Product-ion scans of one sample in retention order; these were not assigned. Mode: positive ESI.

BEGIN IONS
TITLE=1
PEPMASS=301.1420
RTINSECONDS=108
99.0043 31
113.0065 32
218.9528 17
301.1429 100
END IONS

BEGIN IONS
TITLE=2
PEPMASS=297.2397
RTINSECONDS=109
145.0397 15
190.2505 4
297.2394 100
END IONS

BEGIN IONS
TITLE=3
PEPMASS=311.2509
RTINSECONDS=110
151.9759 2
180.9654 5
309.2368 10
311.2503 100
END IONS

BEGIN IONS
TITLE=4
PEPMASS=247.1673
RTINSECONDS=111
84.0397 12
95.0774 9
96.9303 4
97.0744 82
98.0833 51
99.0853 24
100.0114 5
100.0740 67
101.0977 8
102.0826 12
104.0431 5
108.0431 12
111.0886 100
112.0790 26
113.1218 11
118.0810 28
120.0777 9
123.0954 22
127.0845 18
130.0907 11
132.1073 14
134.0790 11
139.1027 11
141.1160 15
160.0895 11
173.1279 10
209.9631 10
210.2445 11
END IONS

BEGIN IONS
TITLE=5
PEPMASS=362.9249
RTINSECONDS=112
106.0361 100
310.1429 18
347.1271 97
347.6818 21
356.8860 33
END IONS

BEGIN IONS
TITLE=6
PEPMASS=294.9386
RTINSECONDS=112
122.0612 27
138.0697 67
158.9568 48
181.8055 100
226.9425 73
253.2559 35
262.8036 40
END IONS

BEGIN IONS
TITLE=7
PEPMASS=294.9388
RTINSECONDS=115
78.0055 43
95.0874 35
99.1132 15
110.0809 100
124.9233 13
258.8585 16
267.0446 50
269.1927 60
293.0830 37
END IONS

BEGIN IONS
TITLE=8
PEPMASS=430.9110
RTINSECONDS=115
259.9964 25
262.1511 20
293.0107 37
316.2979 38
346.0396 13
350.1484 18
365.0989 30
409.8380 10
429.3014 100
END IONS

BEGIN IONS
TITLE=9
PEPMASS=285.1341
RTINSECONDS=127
93.0457 4
94.0628 9
95.0534 4
96.0773 10
105.0274 4
106.0556 4
108.0505 16
109.0540 13
110.0631 52
111.0649 8
112.0381 4
116.0770 5
119.0475 6
120.0675 5
121.0868 5
122.0777 17
123.0751 12
124.0767 100
125.1092 5
137.0571 5
138.0027 5
138.0604 5
241.0764 6
266.1298 8
267.1209 4
269.1409 7
283.0602 11
285.1299 57
END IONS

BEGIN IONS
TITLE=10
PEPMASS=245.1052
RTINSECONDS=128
91.0524 4
94.0565 4
96.0385 7
98.0571 29
102.0872 24
103.0494 4
106.0801 5
107.0587 6
108.0723 9
109.0693 4
110.0596 51
111.0464 8
113.0290 13
115.0590 4
117.0595 4
118.0621 6
119.0541 3
122.0714 5
123.1118 7
124.0651 3
125.0688 100
126.0726 8
130.0608 10
153.1008 6
155.1120 4
181.1019 33
182.0990 4
243.1030 4
END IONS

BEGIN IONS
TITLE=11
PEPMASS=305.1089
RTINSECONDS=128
94.0599 14
95.0575 3
97.0036 7
98.1020 4
108.0524 10
109.0503 4
110.0473 5
111.0203 4
117.0481 3
121.0474 7
122.0602 67
123.0710 19
125.0644 3
127.0697 3
138.0370 6
140.0868 4
164.1036 4
259.0959 3
260.0905 4
268.1116 3
275.0943 4
277.1169 12
278.1116 7
279.1148 5
286.0774 5
289.1104 3
303.1416 9
305.1094 100
END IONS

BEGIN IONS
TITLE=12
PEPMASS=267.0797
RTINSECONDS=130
92.0305 7
94.0471 12
96.0453 11
97.0267 6
101.0594 10
102.0826 9
104.0498 9
108.0401 36
109.0452 12
110.0465 35
111.0381 7
115.0476 9
119.0513 31
120.0555 7
122.0731 21
123.0655 15
133.0490 9
135.0639 16
136.0609 100
137.0407 20
138.0457 15
152.0540 8
152.9612 8
164.0624 16
176.0574 9
233.0980 6
237.1226 9
265.1037 24
END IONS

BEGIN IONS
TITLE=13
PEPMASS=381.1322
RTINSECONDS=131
98.0574 8
100.0790 8
108.0465 14
109.0823 8
110.0384 10
112.0639 6
122.0582 29
124.0732 8
125.0686 100
126.0853 11
129.0644 7
130.0641 15
136.0627 41
137.0467 36
140.0666 7
153.1426 6
163.0762 7
164.0960 6
181.0957 21
245.0743 11
253.0725 7
260.0829 7
267.1171 6
274.0684 7
300.1376 7
339.1899 6
363.2986 10
379.1087 12
END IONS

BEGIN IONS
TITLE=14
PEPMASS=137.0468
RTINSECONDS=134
54.3663 100
54.5859 5
91.0465 23
94.0595 19
118.0798 9
118.5622 6
END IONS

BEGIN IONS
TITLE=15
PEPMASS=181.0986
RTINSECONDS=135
94.0615 100
96.0390 41
97.9621 27
98.0569 53
103.0366 51
104.0436 37
119.0220 32
125.0660 80
137.0646 22
141.8852 18
164.1105 41
173.1867 16
181.0997 46
END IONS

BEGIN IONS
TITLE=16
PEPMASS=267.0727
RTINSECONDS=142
97.0742 40
98.0934 33
101.0574 26
104.0396 26
105.0675 29
106.0672 59
108.0488 40
109.0465 33
110.0299 54
114.0279 29
115.0563 14
119.0312 52
125.0295 11
126.0574 32
130.1054 31
133.0444 19
136.0710 100
137.0636 56
138.1042 15
143.9527 15
265.1696 28
END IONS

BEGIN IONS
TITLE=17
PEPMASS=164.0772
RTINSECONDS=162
97.0701 3
100.0741 100
101.0765 10
105.0391 21
106.0629 5
118.0603 6
119.0543 10
123.0675 5
146.0919 3
147.0490 3
147.1182 3
END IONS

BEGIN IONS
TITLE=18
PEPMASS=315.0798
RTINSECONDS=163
91.0523 5
94.0558 6
97.0244 100
100.0686 11
106.0594 4
108.0579 6
109.0586 8
110.0576 13
111.0420 6
119.0292 5
121.0474 4
123.0744 4
127.0521 4
136.0681 27
137.0420 18
146.0553 5
151.0578 6
154.0889 24
162.0681 4
209.1335 6
265.0902 6
271.0290 5
284.0821 4
296.0865 14
297.0848 4
298.1756 7
299.1530 6
313.2739 6
END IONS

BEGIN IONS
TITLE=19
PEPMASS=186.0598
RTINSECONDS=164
90.0194 16
91.0401 24
97.0470 48
101.0243 36
102.0630 52
107.0817 39
108.0721 41
110.0629 100
112.0320 28
113.0334 19
114.0660 52
117.0652 54
121.0733 47
126.0853 36
140.1364 58
149.0682 51
170.0549 47
END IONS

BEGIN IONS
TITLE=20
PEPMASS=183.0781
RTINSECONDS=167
94.0581 100
95.0396 21
97.0341 21
97.9615 15
103.0451 16
104.0472 18
105.0543 23
106.0614 32
107.0526 35
109.0450 14
110.0571 67
111.0604 17
112.8610 12
113.9608 43
118.0536 30
119.0661 40
120.0445 20
122.0660 61
123.0682 22
125.0701 23
130.0336 27
136.0772 31
137.0871 33
141.0687 18
142.1474 11
148.0679 18
149.0743 38
152.0750 14
END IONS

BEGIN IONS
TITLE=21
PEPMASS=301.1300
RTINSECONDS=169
92.9943 3
93.0501 9
93.0977 3
95.0612 7
102.9486 5
110.0686 29
122.0632 11
130.0618 6
137.0925 7
138.0654 5
168.0709 8
209.0804 2
254.1465 5
268.2862 3
269.1074 7
273.1372 18
281.0749 6
281.1530 4
282.0901 9
283.1308 7
283.8353 3
284.1196 12
288.0803 5
299.0781 8
301.1255 100
END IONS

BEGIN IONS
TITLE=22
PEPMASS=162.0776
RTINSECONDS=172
86.0787 11
91.0225 25
93.0551 10
94.0340 26
100.0737 13
103.0522 39
103.9501 4
105.0684 100
107.0311 16
108.0614 16
113.0231 11
117.0628 17
120.0566 22
121.0454 27
135.0658 18
END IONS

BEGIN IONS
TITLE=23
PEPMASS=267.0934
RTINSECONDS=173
94.0230 18
94.0771 16
97.0289 19
97.0791 14
104.0475 11
105.0709 16
106.0631 17
107.0185 19
107.0712 15
108.0353 6
109.0523 25
110.0324 72
112.0727 15
115.0543 26
119.0331 15
122.9955 13
123.9224 16
127.0357 13
135.0331 21
136.0658 42
137.0479 100
144.0058 17
146.0481 11
152.0555 21
153.0489 18
252.0839 14
265.0865 12
267.0942 54
END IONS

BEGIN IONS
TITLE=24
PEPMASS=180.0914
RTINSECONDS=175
89.0174 6
92.0318 30
92.9314 12
93.0780 25
94.0587 22
97.0584 23
98.0467 31
103.0459 46
105.0395 29
107.0570 23
108.0255 34
108.9162 10
109.0448 24
110.0349 100
117.0539 34
118.0344 23
120.0344 33
121.0305 71
122.0430 26
123.0637 62
129.0466 36
134.9033 14
135.0864 23
152.0267 23
153.0342 35
END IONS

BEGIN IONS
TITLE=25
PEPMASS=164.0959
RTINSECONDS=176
86.0561 5
93.0283 34
94.0363 39
96.0550 13
100.0862 6
103.0411 8
104.0400 6
105.0675 14
106.0377 6
107.0369 12
108.0443 25
119.0325 26
120.0420 32
121.0493 100
122.0572 22
123.0612 21
124.0690 4
137.1010 5
144.0870 5
148.0627 9
152.0302 12
164.0929 65
END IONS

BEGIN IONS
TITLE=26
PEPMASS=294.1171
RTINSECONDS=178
97.9706 12
105.0385 43
107.0650 16
112.9888 9
125.0674 14
133.0380 13
133.1238 14
134.9621 4
137.0379 35
165.1022 19
167.0483 34
228.8213 9
255.0118 18
260.0821 19
276.1008 22
277.0765 18
277.2338 19
278.0885 100
278.7985 6
278.8968 9
279.0970 32
279.3035 6
281.2027 20
291.0498 22
292.1335 26
END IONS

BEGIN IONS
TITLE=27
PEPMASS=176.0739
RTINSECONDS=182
89.0332 3
91.0505 26
92.0551 9
94.0384 5
101.0393 11
102.0440 100
103.0505 86
104.0579 18
105.0678 3
112.0188 3
117.0559 25
118.0632 25
119.0654 4
120.0526 7
122.0565 3
128.0461 26
129.0525 57
130.0635 94
131.0631 27
133.0522 5
146.0579 62
147.0618 19
148.0707 6
158.0539 3
160.0693 3
174.0562 46
176.0708 8
END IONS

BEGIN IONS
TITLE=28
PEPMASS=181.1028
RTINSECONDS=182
94.0446 22
97.0377 14
97.9617 8
103.0501 21
104.0456 38
105.0521 18
107.0548 13
109.0539 23
110.0345 100
121.0740 26
122.0539 23
125.0673 14
153.0489 19
165.0382 16
END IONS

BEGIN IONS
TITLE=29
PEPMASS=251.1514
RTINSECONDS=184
93.0390 33
95.0600 6
102.0672 5
104.0467 5
105.0423 10
107.0621 7
108.0506 18
109.0437 10
110.0661 100
111.0716 4
112.0438 8
118.0389 3
127.0515 38
128.0390 9
129.0512 7
134.0667 4
135.0792 7
136.0287 6
138.0553 11
139.0602 4
147.0782 7
148.0864 11
166.1099 6
174.0574 8
178.1517 4
192.0793 6
211.9619 4
249.1177 5
END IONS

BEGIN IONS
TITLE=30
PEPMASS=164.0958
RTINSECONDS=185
92.0237 5
93.0289 13
94.0355 46
95.0520 7
96.0542 6
105.0626 7
106.0398 6
107.0376 15
108.0447 29
109.0309 7
110.0772 3
118.0602 3
119.0347 37
120.0424 59
121.0479 93
122.0577 28
123.0643 27
124.0680 4
135.0567 6
137.0799 13
148.0567 4
149.0702 15
150.0793 4
152.0293 11
162.0775 13
164.0945 100
END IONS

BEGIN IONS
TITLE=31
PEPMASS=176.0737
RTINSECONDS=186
90.0463 11
91.0527 19
92.0478 9
93.0463 17
94.0567 10
98.0558 20
101.0299 10
102.0420 94
103.0498 82
104.0495 44
105.0508 22
106.0741 9
112.0191 16
117.0566 33
118.0641 72
119.0404 10
120.0903 9
128.0476 36
129.0319 15
130.0591 44
131.0742 18
132.0465 12
136.0498 10
142.0631 9
146.0569 100
147.0567 25
161.0518 8
174.0823 19
END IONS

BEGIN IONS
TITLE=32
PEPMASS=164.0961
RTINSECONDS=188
92.0230 3
93.0318 27
94.0370 50
95.0403 3
96.0530 15
100.0723 4
105.0426 6
106.0379 5
107.0332 15
108.0443 46
109.0371 5
110.0781 5
119.0322 30
120.0426 69
121.0507 81
122.0572 38
123.0641 30
124.0519 4
130.0608 4
135.0297 3
137.0831 6
148.0554 4
149.0739 9
152.0309 7
162.0781 3
164.0943 100
END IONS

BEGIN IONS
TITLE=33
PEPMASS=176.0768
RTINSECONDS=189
86.9693 18
87.0596 23
91.0502 11
97.0519 9
98.0865 8
100.0172 7
102.0472 38
103.0519 100
104.0520 34
105.0557 41
107.0446 25
110.0985 18
116.0494 20
117.0555 50
118.0637 79
119.0553 20
121.0589 30
128.0157 16
129.0481 21
130.0683 41
132.0660 16
133.1048 14
134.0622 19
135.0327 12
146.0643 7
148.0873 43
158.0602 14
176.0742 24
END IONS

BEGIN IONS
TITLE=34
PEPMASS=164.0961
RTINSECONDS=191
92.0222 5
93.0288 17
94.0361 42
95.0454 4
96.0512 9
103.0560 3
105.0668 10
106.0497 3
107.0330 19
108.0426 34
109.0381 6
110.0684 3
117.0573 4
119.0329 35
120.0417 66
121.0496 94
122.0557 32
123.0661 8
130.0634 3
137.0756 4
148.0665 6
149.0772 11
152.0336 7
162.0831 4
164.0949 100
END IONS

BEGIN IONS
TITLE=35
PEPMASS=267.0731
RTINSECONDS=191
86.0273 4
94.0428 39
96.0424 40
97.0514 28
107.0567 100
108.0539 43
109.0611 47
109.9369 10
110.0695 43
113.0285 26
114.0486 46
120.0826 28
124.0486 34
135.0502 54
136.0346 7
139.0998 40
143.0309 25
253.0010 21
END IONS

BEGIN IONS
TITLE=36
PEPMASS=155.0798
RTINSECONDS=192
96.0505 6
98.0533 92
108.0425 36
109.0388 100
127.0913 44
134.0605 49
137.0710 31
END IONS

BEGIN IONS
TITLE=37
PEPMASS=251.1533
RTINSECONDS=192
93.0435 14
95.0621 7
105.0432 3
110.0709 100
111.0705 9
113.0520 3
120.0585 5
251.1495 15
END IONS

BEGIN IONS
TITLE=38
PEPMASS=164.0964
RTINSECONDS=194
92.0294 3
93.0300 8
94.0363 25
95.0451 6
96.0515 8
104.0507 3
105.0614 7
106.0380 4
107.0348 13
108.0447 31
109.0442 3
110.0715 2
115.0564 2
117.0501 4
119.0353 21
120.0418 58
121.0493 74
122.0554 20
123.0645 12
124.0612 4
135.0633 2
137.0758 3
146.0977 5
148.0599 4
149.0682 8
152.0336 3
162.0750 5
164.0950 100
END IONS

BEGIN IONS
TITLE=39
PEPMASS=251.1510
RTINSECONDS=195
93.0370 15
95.0542 13
98.0265 3
99.0215 4
107.0808 4
110.0711 100
111.0712 11
113.0269 4
121.0535 4
126.0332 4
130.0607 5
136.0659 4
166.0544 5
251.1500 19
END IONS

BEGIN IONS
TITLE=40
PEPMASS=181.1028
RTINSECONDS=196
93.0534 42
94.0771 40
97.9657 100
98.0609 56
98.9711 6
105.0317 31
107.0660 23
108.0369 48
110.0822 37
111.0581 42
115.9640 31
118.0395 46
120.0758 57
122.0650 52
124.0595 52
136.0790 21
140.9459 57
144.9849 5
146.0805 39
158.0640 45
160.0718 26
161.0910 49
162.8840 18
END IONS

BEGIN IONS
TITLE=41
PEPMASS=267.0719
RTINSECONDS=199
96.0673 62
97.0717 9
98.9798 51
106.0515 39
107.0530 73
108.0566 47
109.0445 71
111.0391 55
118.0440 29
123.0619 58
124.0653 100
133.0548 56
135.0233 45
149.0741 52
152.0030 21
153.0343 69
221.0982 47
249.1217 58
265.1624 62
END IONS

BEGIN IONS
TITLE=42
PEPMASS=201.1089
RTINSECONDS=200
94.0567 3
103.0511 34
104.0577 6
107.0507 7
111.0414 8
115.0514 20
117.0562 4
122.0696 3
129.0497 4
130.0630 100
131.0675 8
133.0681 3
137.0675 6
143.0689 6
159.0982 6
END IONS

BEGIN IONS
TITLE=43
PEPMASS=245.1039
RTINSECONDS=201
96.0372 4
98.0562 21
109.0701 4
125.0693 100
126.0674 9
153.0974 5
181.0978 24
182.0969 4
END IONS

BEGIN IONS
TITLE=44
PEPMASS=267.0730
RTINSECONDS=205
94.0367 59
108.0383 41
109.0791 52
110.0352 55
111.0768 54
113.0286 65
124.0789 93
126.0382 54
146.0680 43
169.0905 58
263.7744 22
265.1172 33
267.0759 100
END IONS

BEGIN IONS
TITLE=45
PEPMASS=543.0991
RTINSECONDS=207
103.0322 12
120.0802 17
121.0620 13
152.0552 30
154.1299 13
160.0069 14
251.1426 30
267.0789 31
271.1520 15
281.9547 13
296.1020 24
297.1048 39
298.1152 100
299.1216 67
300.1218 18
301.0305 12
301.1220 30
301.8719 15
302.1123 28
317.0285 15
330.1167 13
340.0309 18
341.0078 12
447.0752 12
454.1281 13
479.1024 33
523.3902 12
543.1018 63
END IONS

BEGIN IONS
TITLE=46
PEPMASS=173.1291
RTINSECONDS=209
48.0773 19
94.0677 38
97.0573 39
101.0716 33
102.0402 48
103.0350 56
106.0643 50
111.9347 11
112.0930 35
114.0825 100
130.0644 33
131.1197 83
143.0159 13
END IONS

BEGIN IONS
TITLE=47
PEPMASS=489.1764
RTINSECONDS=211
84.0359 4
98.9901 4
99.0952 5
101.1051 5
106.0691 5
110.0654 5
125.0710 100
126.0657 21
132.1038 4
153.1520 6
161.0867 6
166.1112 5
181.0992 58
182.1161 7
185.0812 4
242.0883 4
245.0987 20
246.0903 4
248.0897 5
290.1115 8
298.1131 5
343.2198 4
359.1058 5
401.0866 6
445.0457 5
451.1823 4
470.1044 5
474.1448 6
END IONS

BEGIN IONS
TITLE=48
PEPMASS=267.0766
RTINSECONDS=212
56.0560 6
62.0374 3
96.0554 13
108.0343 16
109.0468 19
110.0279 43
112.0142 14
113.0347 79
123.0691 13
128.9597 12
130.0654 18
134.0219 9
135.0333 33
136.0296 23
150.0818 21
152.0604 16
153.0401 19
203.0858 16
246.1541 5
265.1061 29
267.0754 100
END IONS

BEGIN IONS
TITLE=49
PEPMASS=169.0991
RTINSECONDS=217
86.0603 37
93.0503 8
95.0583 36
96.0720 95
97.9618 8
98.0571 26
104.0439 42
106.0563 33
107.0578 56
108.0771 47
114.1103 43
115.0517 28
119.0643 38
122.0637 32
123.0592 49
125.1064 44
126.0521 44
137.0687 41
141.0997 100
150.0776 41
169.0975 32
END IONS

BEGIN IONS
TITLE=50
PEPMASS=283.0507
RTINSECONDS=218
94.0635 68
96.0333 100
109.0714 78
110.0224 20
110.0760 39
113.0457 54
119.0543 83
120.0781 62
123.0717 57
132.0866 43
137.0511 82
137.1248 61
146.0571 43
157.0826 32
246.1427 45
265.1510 57
268.0492 51
281.1216 74
END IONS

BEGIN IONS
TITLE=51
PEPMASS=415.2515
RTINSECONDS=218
92.0456 12
96.0308 18
99.0915 10
107.0610 13
110.0646 20
111.0613 15
114.1016 24
130.0842 13
137.0489 12
159.1050 17
271.2028 15
283.0706 13
284.0269 12
289.0630 11
292.0540 9
312.0587 14
317.0218 22
318.0313 12
322.1763 10
328.1167 11
340.0361 12
349.0591 11
382.1230 11
386.1554 10
397.2778 10
398.1378 13
413.3126 26
415.2457 100
END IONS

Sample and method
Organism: Bacillus velezensis
Instrument: micrOTOF-Q II
Study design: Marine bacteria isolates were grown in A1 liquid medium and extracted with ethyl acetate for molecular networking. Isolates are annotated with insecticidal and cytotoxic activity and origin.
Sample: extract: ethyl acetate; medium: A1 liquid medium; material: bacterial culture extract; method: C18 reverse phase, ESI positive, micrOTOF-Q II; insecticidal activity class: C
Study: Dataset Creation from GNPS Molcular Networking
